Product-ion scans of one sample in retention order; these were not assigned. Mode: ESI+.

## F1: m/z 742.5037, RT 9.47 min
87.0447   3 / 129.9882   4 / 200.9560   3 / 216.9269   3 /
226.9558   6 / 265.9656   7 / 336.9335   3 / 445.2807   4 /
447.2926   3 / 719.5079   4 / 739.5201   4 / 739.5755   10 /
740.5767   6 / 742.5043   100

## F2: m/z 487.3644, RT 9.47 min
90.9791   4 / 158.9664   16 / 184.8899   6 / 216.9243   10 /
226.9545   9 / 319.1494   6 / 320.1562   4 / 375.2100   11 /
485.3556   6 / 487.3654   100

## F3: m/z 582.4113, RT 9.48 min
90.9755   3 / 158.9668   7 / 175.9542   3 / 226.9551   7 /
242.8514   4 / 252.8803   6 / 310.8386   3 / 320.8695   3 /
579.4330   3 / 580.3970   5 / 582.4130   100

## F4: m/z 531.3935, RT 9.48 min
90.9781   7 / 158.9667   10 / 200.9548   3 / 226.9572   9 /
319.1444   5 / 375.2116   16 / 431.2784   8 / 432.2789   3 /
529.3678   4 / 529.4158   3 / 531.3927   100

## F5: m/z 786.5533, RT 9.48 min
158.9655   2 / 184.0759   3 / 226.9545   6 / 389.2599   2 /
447.3041   2 / 603.5470   2 / 605.5571   3 / 756.5365   2 /
757.5319   4 / 758.0298   2 / 783.5978   5 / 784.5313   2 /
784.6037   4 / 786.5510   100

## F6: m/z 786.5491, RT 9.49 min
117.0921   1 / 158.9659   2 / 184.0770   2 / 186.1284   1 /
226.9541   4 / 243.9497   1 / 389.2543   1 / 505.3357   1 /
563.3805   1 / 605.5582   2 / 757.5278   2 / 783.6035   3 /
784.6028   2 / 786.5493   100

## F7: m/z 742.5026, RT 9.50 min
87.0426   2 / 90.9764   2 / 200.9569   4 / 216.9304   2 /
226.9561   12 / 265.9669   7 / 336.9312   2 / 404.9238   2 /
719.4921   4 / 720.4936   2 / 739.5829   9 / 740.4937   2 /
740.5815   5 / 742.5052   100

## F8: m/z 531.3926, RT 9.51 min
90.9770   14 / 129.9901   3 / 158.9660   20 / 226.9563   7 /
242.8534   4 / 529.3687   4 / 531.3942   100

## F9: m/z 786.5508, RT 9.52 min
117.0937   1 / 157.1239   1 / 175.1340   1 / 184.0770   1 /
226.9559   2 / 389.2549   1 / 447.2980   1 / 505.3442   1 /
563.3839   1 / 605.5605   1 / 621.4189   1 / 679.4689   1 /
783.5970   1 / 786.5503   100

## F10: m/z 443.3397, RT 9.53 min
184.8938   13 / 441.3171   7 / 443.3391   100

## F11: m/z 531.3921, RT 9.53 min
90.9787   13 / 158.9655   19 / 184.8890   4 / 226.9554   10 /
242.8496   3 / 529.3531   3 / 531.3936   100

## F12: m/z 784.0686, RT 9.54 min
117.0924   64 / 157.1042   63 / 175.1359   69 / 186.1265   76 /
215.1528   44 / 226.9536   100 / 233.1780   52 / 389.2532   96 /
447.3015   56 / 505.3373   92 / 563.3849   59 / 621.4252   53 /
679.4609   67 / 781.5830   49

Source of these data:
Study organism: Mus musculus
Instrument: impact
Preparation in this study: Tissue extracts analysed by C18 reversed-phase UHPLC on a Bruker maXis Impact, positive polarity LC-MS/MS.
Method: C18 RP-UHPLC positive maXis Impact
